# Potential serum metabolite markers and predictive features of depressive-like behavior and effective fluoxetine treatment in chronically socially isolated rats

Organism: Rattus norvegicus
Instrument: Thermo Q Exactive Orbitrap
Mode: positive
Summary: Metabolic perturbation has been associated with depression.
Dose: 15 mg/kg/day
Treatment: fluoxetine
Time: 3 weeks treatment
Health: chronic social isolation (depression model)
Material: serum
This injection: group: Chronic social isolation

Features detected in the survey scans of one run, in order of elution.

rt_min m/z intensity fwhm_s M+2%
2.34 130.1587 3.4e5 84 -
2.34 134.0808 2.6e5 13 -
2.34 102.1275 1.6e5 101 -
2.34 141.1019 1.3e5 36 -
2.34 90.0911 1.2e5 94 -
2.34 122.0961 1.2e5 49 -
2.34 182.9847 1.1e5 62 -
2.34 368.4236 9.3e4 42 -
2.34 133.1049 6.3e4 36 -
2.40 160.0964 1.8e5 13 -
2.40 126.0215 1.7e5 16 -
2.40 125.0706 1.2e5 10 -
2.40 439.2767 1.0e5 13 -
2.40 239.1479 9.4e4 23 -
2.40 253.1282 6.4e4 20 -
2.40 209.0915 5.7e4 23 -
2.40 63.5223 4.3e4 13 -
2.40 131.0894 2.5e4 23 -
2.45 144.9819 1.3e6 20 -
2.45 146.0808 8.1e5 13 -
2.45 217.1178 6.6e5 17 -
2.45 60.0446 5.3e5 30 -
2.45 231.1332 3.0e5 13 -
2.45 440.1935 2.8e5 13 -
2.45 198.0757 2.6e5 30 -
2.45 195.0760 2.5e5 13 -
2.45 238.1065 1.2e5 10 -
2.45 166.0858 7.7e4 36 -
2.45 112.0754 6.3e4 17 -
2.45 282.2781 5.9e4 17 -
2.45 255.0912 5.1e4 13 -
2.45 223.1437 4.9e4 13 -
2.45 147.0914 3.4e4 27 -
2.45 367.3382 3.2e4 20 -
2.45 129.1020 2.6e4 23 -
2.45 328.3202 2.6e4 23 -
2.45 178.0858 2.5e4 23 -
2.51 116.0703 8.9e5 97 -
2.51 110.0599 7.6e5 13 -
2.51 190.0165 5.9e5 13 -
2.51 261.1438 3.8e5 13 -
2.51 281.1488 2.8e5 13 -
2.51 167.0733 1.5e5 13 -
2.51 264.1434 1.5e5 30 -
2.51 83.0646 1.4e5 75 -
2.51 83.0681 6.7e4 26 -
2.51 100.0391 4.5e4 30 -
2.51 100.1118 3.2e4 30 -
2.51 217.0967 3.2e4 26 -
2.51 109.0712 2.6e4 30 -
2.51 96.0572 2.2e4 23 -
2.57 88.0391 5.7e5 114 -
2.57 307.0739 3.3e5 17 -
2.57 161.0918 2.4e5 10 -
2.57 72.0807 1.4e5 104 -
2.57 162.0758 1.3e5 17 -
2.57 96.0442 1.1e5 13 -
2.57 608.3838 9.1e4 13 -
2.57 112.0503 8.0e4 72 -
2.57 202.1070 5.9e4 13 -
2.57 229.1178 5.0e4 26 -
2.57 119.0602 5.0e4 23 -
2.57 126.0547 3.6e4 20 -
2.57 158.1172 3.4e4 27 -
2.57 168.1228 2.7e4 30 -
2.57 274.1100 2.4e4 17 -
2.62 267.0968 1.5e5 13 -
2.62 140.0703 1.4e5 13 -
2.62 168.0765 1.3e5 13 -
2.62 340.1568 9.5e4 13 -
2.62 626.4611 8.6e4 13 -
2.62 498.2873 6.3e4 13 -
2.62 126.0660 5.5e4 20 -
2.62 183.0763 5.1e4 13 -
2.62 151.0750 4.0e4 13 -
2.62 141.1132 3.5e4 23 -
2.62 234.0789 3.4e4 23 -
2.62 85.0395 2.8e4 13 -
2.62 260.1486 2.4e4 17 -
2.62 322.1309 2.4e4 20 -
2.68 373.1336 3.9e5 13 32
2.68 601.2644 1.2e5 13 -
2.68 258.0787 1.1e5 13 -
2.68 139.0498 9.9e4 17 -
2.68 120.0806 9.1e4 20 -
2.68 83.0692 9.0e4 13 -
2.68 357.1023 8.9e4 13 -
2.68 250.1278 8.0e4 16 -
2.68 203.1174 7.9e4 13 -
2.68 284.2212 5.4e4 20 -
2.68 212.1487 5.2e4 20 -
2.68 447.3819 4.9e4 30 -
2.68 226.1065 4.3e4 23 -
2.68 205.0604 4.1e4 13 -
2.68 301.1172 4.0e4 20 -
2.68 204.1227 3.8e4 16 -
2.68 243.1333 2.7e4 20 -
2.68 431.3782 2.7e4 20 -
2.68 61.0479 2.5e4 23 -
2.73 129.0656 1.4e6 13 -
2.73 132.1016 6.4e5 26 -
2.73 132.0475 5.1e5 10 -
2.73 598.4298 3.5e5 13 -
2.73 90.0370 3.4e5 13 -
2.73 108.0475 3.2e5 16 -
2.73 402.1304 3.1e5 13 -
2.73 172.0398 2.9e5 13 -
2.73 104.0704 2.2e5 16 -
2.73 127.0387 2.2e5 13 -
2.73 244.1173 2.0e5 33 -
2.73 210.1483 1.6e5 16 -
2.73 405.3713 1.0e5 13 -
2.73 228.1953 9.7e4 26 -
2.73 244.1901 9.1e4 13 -
2.73 242.0751 8.2e4 23 -
2.73 303.2307 6.8e4 26 -
2.73 627.5328 6.5e4 36 -
2.73 369.3504 6.2e4 36 -
2.73 262.1276 5.9e4 30 -
2.73 227.1020 5.0e4 13 -
2.73 292.1898 5.0e4 13 -
2.73 255.1117 4.6e4 13 -
2.73 241.0815 4.1e4 23 -
2.73 97.0394 3.5e4 16 -
2.73 246.1329 3.2e4 26 -
2.73 143.0812 3.2e4 13 -
2.73 147.9834 3.2e4 26 -
2.73 216.1226 2.6e4 20 -
2.73 195.0683 2.2e4 16 -
2.73 285.3337 2.2e4 23 -
2.73 251.1023 2.1e4 23 -
2.79 163.0498 1.5e6 13 -
2.79 400.1145 1.1e6 16 30
2.79 245.0945 3.4e5 10 -
2.79 206.1018 3.3e5 13 -
2.79 147.0550 3.2e5 16 -
2.79 251.0841 3.0e5 10 -
2.79 144.0653 2.0e5 20 -
2.79 249.0896 1.9e5 13 -
2.79 181.0967 1.9e5 13 -
2.79 124.0755 1.4e5 16 -
2.79 301.1748 1.3e5 10 -
2.79 188.0914 1.3e5 16 -
2.79 173.0846 1.3e5 13 -
2.79 152.0702 1.1e5 16 -
2.79 272.1849 8.0e4 13 -
2.79 174.0758 7.1e4 16 -
2.79 83.0514 5.9e4 16 -
2.79 87.0553 5.1e4 10 -
2.79 142.0860 4.8e4 13 -
2.79 182.0808 4.8e4 13 -
2.79 338.3407 4.7e4 23 -
2.79 175.0863 4.4e4 20 -
2.79 384.3462 3.7e4 26 -
2.79 123.0803 3.6e4 33 -
2.79 136.0390 2.8e4 23 -
2.84 414.1301 8.2e5 23 29
2.84 276.1256 6.0e5 13 -
2.84 208.0964 1.8e5 13 -
2.84 176.0914 1.1e5 13 -
2.84 204.0863 1.0e5 13 -
2.84 168.0651 8.9e4 13 -
2.89 166.0490 1.1e6 13 -
2.89 148.0752 6.5e5 13 -
2.89 83.0628 6.4e5 43 -
2.89 195.1123 5.8e5 10 -
2.89 146.0596 4.7e5 10 -
2.89 148.0389 3.3e5 16 -
2.89 207.0756 2.2e5 13 -
2.89 513.2978 1.8e5 13 -
2.89 175.1072 1.8e5 13 -
2.89 170.1170 1.7e5 16 -
2.89 213.1227 1.3e5 13 -
2.89 647.4581 1.1e5 10 -
2.89 515.3128 1.0e5 13 -
2.89 154.0858 9.3e4 16 -
2.89 83.0680 8.3e4 20 -
2.95 130.0495 1.3e6 16 -
2.95 126.0181 1.1e6 10 -
2.95 84.0572 7.0e5 61 -
2.95 60.0445 6.3e5 38 -
2.95 163.0572 4.0e5 13 -
2.95 171.0759 1.3e5 13 -
3.00 454.2088 1.4e6 13 -
3.00 120.0653 4.9e5 16 -
3.00 456.2058 4.9e5 13 -
3.00 116.0607 4.9e5 10 -
3.00 125.0089 2.8e5 29 -
3.00 145.0315 2.5e5 10 -
3.05 317.0611 1.5e6 13 -
3.05 104.1067 1.1e6 19 -
3.05 129.0695 9.7e5 13 -
3.05 357.1562 6.3e5 16 -
3.05 168.0607 4.0e5 10 -
3.05 101.0372 3.0e5 19 -
3.05 130.0649 2.3e5 10 -
3.05 665.4689 2.0e5 13 -
3.11 115.0530 1.2e6 13 -
3.11 238.0576 1.1e6 22 -
3.11 239.1142 1.1e6 26 -
3.11 238.1327 5.5e5 35 -
3.11 125.0101 3.5e5 16 -
3.11 240.0529 3.3e5 29 -
3.11 278.1748 3.2e5 16 -
3.16 332.3300 1.2e6 13 -
3.16 238.1469 5.1e5 22 -
3.16 237.9986 4.1e5 29 -
3.16 181.0536 2.3e5 26 -
3.16 102.0451 1.7e5 16 -
3.16 179.0254 1.5e5 38 -
3.21 153.0695 1.4e6 22 -
3.21 240.0792 1.2e6 22 -
3.21 116.0612 1.0e6 19 -
3.21 125.0102 8.0e5 16 -
3.21 240.0767 7.7e5 32 -
3.21 83.0576 6.5e5 48 -
3.21 137.0140 5.3e5 26 -
3.21 143.0069 4.7e5 26 -
3.21 91.9501 3.5e5 16 -
3.21 60.2738 2.6e5 22 -
3.21 142.0774 2.4e5 26 -
3.21 103.0531 2.2e5 19 -
3.21 77.0374 2.1e5 19 -
3.21 192.0567 2.0e5 22 -
3.21 67.0533 2.0e5 22 -
3.27 140.0259 1.6e6 22 -
3.27 141.0099 1.5e6 22 -
3.27 475.1902 1.0e6 22 56
3.27 154.0773 9.3e5 26 -
3.27 589.1701 9.1e5 13 -
3.27 168.0804 8.7e5 22 -
3.27 143.0852 8.5e5 26 -
3.27 118.0648 8.1e5 22 -
3.27 144.0930 7.0e5 19 -
3.27 142.0229 6.7e5 13 -
3.27 130.0774 6.6e5 19 -
3.27 138.9942 6.4e5 26 -
3.27 248.0830 5.9e5 22 -
3.27 177.0462 5.6e5 26 -
3.27 149.0144 5.4e5 22 -
3.27 237.0907 5.2e5 16 -
3.27 172.0878 5.1e5 22 -
3.27 114.0103 4.2e5 19 -
3.27 141.0693 3.8e5 29 -
3.27 127.0532 3.4e5 22 -
3.27 185.1196 3.3e5 22 -
3.27 250.0794 3.2e5 32 -
3.27 167.0389 3.1e5 22 -
3.27 144.0564 3.1e5 29 -
3.27 182.0363 3.0e5 26 -
3.27 91.0531 2.7e5 19 -
3.27 89.0375 2.5e5 26 -
3.27 191.0620 2.1e5 32 -
3.27 154.0415 2.0e5 22 -
3.27 98.9993 1.8e5 22 -
3.32 238.0720 1.1e6 32 -
3.32 238.1292 9.2e5 38 -
3.32 377.2244 4.3e5 13 -
3.32 140.9913 2.2e5 26 -
3.43 375.2088 1.4e6 19 -
3.43 640.4398 6.7e5 13 -
3.43 152.0703 5.5e5 10 -
3.43 120.0653 4.7e5 13 -
3.43 170.1171 4.3e5 19 -
3.43 431.2347 3.1e5 10 -
3.43 102.1275 1.8e5 26 -
3.43 112.0503 1.1e5 16 -
3.48 61.0271 8.2e5 13 -
3.48 102.0694 7.5e5 13 -
3.48 61.0452 7.3e5 9 -
3.48 227.1020 6.3e5 29 -
3.48 61.0435 6.1e5 9 -
3.48 403.2403 5.3e5 13 -
3.48 61.0342 5.1e5 16 -
3.48 61.0363 4.6e5 13 -
3.48 250.4583 3.4e5 13 -
3.48 416.1268 1.5e5 19 -
3.53 103.0630 1.4e6 13 -
3.53 284.3303 1.4e6 13 -
3.53 102.0626 1.0e6 16 -
3.53 253.0478 6.5e5 19 -
3.53 219.1737 4.9e5 22 -
3.53 123.0550 2.7e5 26 -
3.53 429.3714 2.6e5 19 -
3.53 777.5192 2.0e5 16 -
3.53 79.0501 1.6e5 16 -
3.53 488.0623 1.3e5 13 -
3.53 194.1172 1.2e5 16 -
3.53 195.1224 8.1e4 19 -
3.58 206.0726 1.3e6 13 -
3.58 102.0712 2.4e5 13 -
3.64 244.1901 7.5e5 16 -
3.64 335.1413 6.7e5 13 -
3.64 139.0499 5.7e5 13 -
3.64 121.0281 3.8e5 13 -
3.64 366.3355 2.5e5 19 -
3.64 370.3666 2.0e5 19 -
3.64 833.5465 1.9e5 13 -
3.64 294.0630 1.8e5 16 -
3.64 123.0852 1.5e5 26 -
3.64 102.0914 1.2e5 22 -
3.64 196.0598 1.1e5 13 -
3.64 373.1929 1.1e5 16 -
3.64 114.0659 8.4e4 22 -
3.69 151.0611 9.4e5 16 -
3.69 342.3354 4.2e5 13 -
3.69 244.0270 3.9e5 13 -
3.69 272.2938 3.4e5 13 -
3.69 389.2242 3.1e5 26 -
3.69 445.2506 3.1e5 22 -
3.69 419.2349 2.8e5 13 -
3.69 283.1030 2.5e5 10 -
3.69 88.0755 1.3e5 26 -
3.69 171.1487 1.2e5 19 -
3.69 72.0807 1.0e5 22 -
3.69 116.1068 1.0e5 22 -
3.75 240.2678 4.9e5 13 -
3.75 144.0652 2.9e5 26 -
3.75 168.0651 1.9e5 22 -
3.75 174.1274 1.5e5 26 -
3.80 144.9818 1.4e6 45 -
3.80 83.0576 6.2e5 39 -
3.85 148.0424 1.5e6 16 -
3.85 221.1313 1.1e6 16 -
3.85 221.1473 9.2e5 19 -
3.85 257.1124 4.6e5 16 -
3.85 221.0700 4.3e5 16 -
3.85 319.1466 3.6e5 16 -
3.85 254.0933 3.4e5 13 -
3.91 147.0915 9.8e5 16 -
3.91 71.9895 7.6e5 13 -
3.91 77.0376 7.6e5 13 -
3.91 105.0690 6.3e5 13 -
3.91 224.1033 6.1e5 13 -
3.91 103.0532 6.0e5 13 -
3.91 120.0803 5.2e5 16 -
3.91 225.1056 4.5e5 13 -
3.91 205.0777 3.7e5 13 -
3.91 191.0629 3.5e5 19 -
3.91 130.0648 2.2e5 35 -
3.91 122.0962 1.8e5 42 -
3.96 221.0896 1.5e6 16 -
3.96 154.0607 5.6e5 10 -
3.96 118.0649 5.3e5 29 -
3.96 220.1024 3.9e5 19 -
3.96 121.0880 3.3e5 13 -
3.96 71.9882 2.1e5 16 -
4.01 115.0501 1.3e6 13 -
4.01 90.0548 7.5e5 32 -
4.01 286.1024 7.0e5 13 -
4.01 112.0503 6.9e5 16 -
4.07 238.0792 1.5e6 13 -
4.07 305.1313 8.5e5 19 -
4.07 154.0773 6.2e5 13 -
4.07 272.2577 4.9e5 10 -
4.07 143.0853 3.8e5 13 -
4.07 152.0615 2.9e5 10 -
4.07 142.0230 2.2e5 16 -
4.12 151.0305 1.5e6 22 -
4.12 219.0943 1.4e6 10 -
4.12 129.0695 1.3e6 13 -
4.12 60.0230 1.2e6 13 -
4.12 115.0536 1.1e6 13 -
4.12 153.0696 1.1e6 13 -
4.12 374.3614 1.1e6 10 -
4.12 140.0259 8.4e5 13 -
4.12 141.0099 8.2e5 13 -
4.12 116.0613 6.3e5 13 -
4.12 168.0805 6.0e5 13 -
4.12 130.0775 5.2e5 13 -
4.12 138.9943 4.4e5 13 -
4.12 248.0832 3.7e5 10 -
4.12 172.0879 3.7e5 13 -
4.12 137.0140 3.6e5 16 -
4.12 144.0931 3.4e5 16 -
4.12 177.0462 3.1e5 13 -
4.12 143.0069 3.0e5 13 -
4.12 101.0373 2.9e5 13 -
4.12 142.0775 1.9e5 13 -
4.12 116.0568 1.8e5 13 -
4.12 60.2738 1.8e5 13 -
4.12 209.0719 1.3e5 16 -
4.17 330.3357 1.3e6 13 -
4.17 449.2458 1.2e6 13 -
4.17 74.0599 7.8e4 19 -
4.23 144.9819 1.6e6 23 -
4.23 242.1112 2.8e5 10 -
4.23 391.3602 1.1e5 16 -
4.23 170.0961 5.9e4 242 -
4.28 500.3028 1.1e6 20 -
4.28 464.2818 8.7e5 29 -
4.28 86.0962 6.7e5 16 -
4.28 244.2265 6.2e5 26 -
4.28 64.0158 5.9e5 49 -
4.28 342.3356 5.9e5 13 -
4.28 230.1747 4.8e5 13 -
4.28 205.1333 4.4e5 10 -
4.28 482.2922 3.8e5 20 -
4.28 232.1542 3.2e5 10 -
4.28 370.3667 3.1e5 16 -
